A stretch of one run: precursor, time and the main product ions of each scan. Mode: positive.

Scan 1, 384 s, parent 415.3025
strong (>30%): 415.3029 115.0366
medium (5-30%): 119.0855
weak (<5%): 397.3086 323.2560 107.0854 95.0853 273.2223 255.2117 161.1329 109.1009 121.1008 81.0700

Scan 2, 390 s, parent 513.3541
strong (>30%): 513.3564
medium (5-30%): 198.9744 421.2086 341.2969 155.0104 477.3368 339.2928 97.1012 98.9842 94.0709 212.8058
weak (<5%): 154.0795

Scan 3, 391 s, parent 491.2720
strong (>30%): 491.2747 176.9925 251.0294 195.0028 448.2518
medium (5-30%): 399.2268 328.2929 430.2400 120.9661 337.2715 447.2499
weak (<5%): 115.0367 81.0700 158.9816 95.0855 202.0533 85.1012 88.8853

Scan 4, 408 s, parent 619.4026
strong (>30%): 619.4023 277.0893 527.3546
weak (<5%): 115.0369 413.2196

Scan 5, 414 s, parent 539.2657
strong (>30%): 539.2634
medium (5-30%): 198.9741 447.2256 480.2502
weak (<5%): 421.2373 480.3121 409.4138 116.8428 362.3590 435.4147 72.0382 187.2225

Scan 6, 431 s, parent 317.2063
strong (>30%): 317.2066 62.9822
medium (5-30%): 98.9843 109.0284 207.0054
weak (<5%): 104.9925 171.0045 127.0387 109.1015 173.0220 81.0696 161.1344 56.9841 108.0882 63.0759 69.9181 52.9406 61.9352

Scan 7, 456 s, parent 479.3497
strong (>30%): 479.3495
medium (5-30%): 447.2234 62.9822 156.9637 124.9370
weak (<5%): 474.4588 183.8459 127.0751 267.1307 76.8910 137.8816

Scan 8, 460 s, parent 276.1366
strong (>30%): 246.1257 244.1284
medium (5-30%): 232.1289 267.1316 237.1207 252.1246 218.1311 239.1367 240.1256 245.1371 223.1227 253.1319 231.1395 218.1118 196.0996 224.1311 230.1313 261.1308

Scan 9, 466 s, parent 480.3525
strong (>30%): 480.3523
medium (5-30%): 439.3183
weak (<5%): 151.1260 456.9965 327.3478 70.9126 75.0133 155.9344 86.0593

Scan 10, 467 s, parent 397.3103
strong (>30%): 397.3074 81.0699 109.1013
medium (5-30%): 121.1011 107.0857 379.2996 95.0858 119.0856 147.1168 191.1068 145.1012 133.1013 161.1325 187.1479 159.1165 213.1642 173.1329 201.1638

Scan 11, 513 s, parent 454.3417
strong (>30%): 454.3437 62.9822
medium (5-30%): 172.0495 305.2823
weak (<5%): 213.0894 184.0950 177.8828 284.0746 205.7787 69.0700

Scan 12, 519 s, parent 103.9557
strong (>30%): 62.9295
medium (5-30%): 58.0657 60.0814

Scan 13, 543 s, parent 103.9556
strong (>30%): 62.9295
medium (5-30%): 58.0655
weak (<5%): 60.0812

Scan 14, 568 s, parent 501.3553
strong (>30%): 501.3546 108.0183
medium (5-30%): 150.0288 149.0212 375.3238
weak (<5%): 238.2974 368.0661 112.0717 150.9243 156.2028 101.0202 82.0211

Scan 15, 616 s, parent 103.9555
strong (>30%): 62.9295
medium (5-30%): 69.0531 60.0814

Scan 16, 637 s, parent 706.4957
strong (>30%): 495.2658 439.2034 551.3295 383.1392
medium (5-30%): 607.3919 57.0704 327.0782 663.4528 256.9062
weak (<5%): 261.9151 310.6975 77.0582 88.0836

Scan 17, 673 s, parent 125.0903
strong (>30%): 125.0903
medium (5-30%): 82.0604

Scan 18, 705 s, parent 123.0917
strong (>30%): 123.0917
weak (<5%): 82.0655 72.9375 83.0606 67.0546 64.9277 105.0499

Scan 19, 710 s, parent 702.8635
strong (>30%): 226.9517 158.9641 90.9767
medium (5-30%): 362.9255
weak (<5%): 132.8871 294.9380 324.3134 164.8639 271.9005 53.0467 140.8199

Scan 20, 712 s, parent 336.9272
strong (>30%): 64.9778
medium (5-30%): 200.9523
weak (<5%): 90.9769

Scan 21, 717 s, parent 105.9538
strong (>30%): 97.0077 64.9277
medium (5-30%): 78.9973 99.0033 60.9869

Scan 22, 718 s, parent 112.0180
strong (>30%): 89.0020 70.9421 88.9524 98.0073
medium (5-30%): 106.9630 88.0043 71.9405 97.0096
weak (<5%): 79.9967

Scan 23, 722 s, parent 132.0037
strong (>30%): 122.0193 72.9374 113.9637 90.9477 99.0033 90.9033 62.9295 121.9662 88.0043
medium (5-30%): 97.0092 89.0020 108.9583 98.0073 108.9139 115.9641 73.0288
weak (<5%): 103.9556 100.0244

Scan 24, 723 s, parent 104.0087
strong (>30%): 97.0077 62.9295
medium (5-30%): 78.9972 99.0033 60.9869
weak (<5%): 58.0656

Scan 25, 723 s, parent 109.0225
strong (>30%): 67.9352 87.0041 86.0065
medium (5-30%): 77.9989 72.9374 96.0093 77.0013 90.9477 68.9430 95.0117 85.9455
weak (<5%): 103.9558 51.9405 68.9354 70.9421

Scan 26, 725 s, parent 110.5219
strong (>30%): 87.0041
medium (5-30%): 77.9989 88.0042 96.0093
weak (<5%): 72.9374 90.9477 97.0095 108.9583

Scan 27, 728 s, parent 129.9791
strong (>30%): 87.0042
medium (5-30%): 113.9638 77.9989 96.0093 88.9526 97.0077
weak (<5%): 86.0065 111.9684 70.9421 106.9632 129.9789 120.0237

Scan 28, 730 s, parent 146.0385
strong (>30%): 122.0193 123.9645 123.0229 124.0150
medium (5-30%): 121.9663 97.0078 122.9696 118.9674 62.9295 64.9277 102.9896 105.9536 104.9079 142.0252 122.9627 78.9974
weak (<5%): 93.9842 55.9349

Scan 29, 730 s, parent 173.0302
strong (>30%): 150.0142 122.0193
medium (5-30%): 149.9405 132.0036 99.0033 90.9033 131.9746
weak (<5%): 131.9302 148.9774 149.9847 97.0076 167.9519

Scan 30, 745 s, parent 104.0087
strong (>30%): 97.0077
medium (5-30%): 78.9973 58.0656 99.0033 60.9869
weak (<5%): 62.9295

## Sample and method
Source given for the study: environmental samples
Acquired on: Q Exactive
Study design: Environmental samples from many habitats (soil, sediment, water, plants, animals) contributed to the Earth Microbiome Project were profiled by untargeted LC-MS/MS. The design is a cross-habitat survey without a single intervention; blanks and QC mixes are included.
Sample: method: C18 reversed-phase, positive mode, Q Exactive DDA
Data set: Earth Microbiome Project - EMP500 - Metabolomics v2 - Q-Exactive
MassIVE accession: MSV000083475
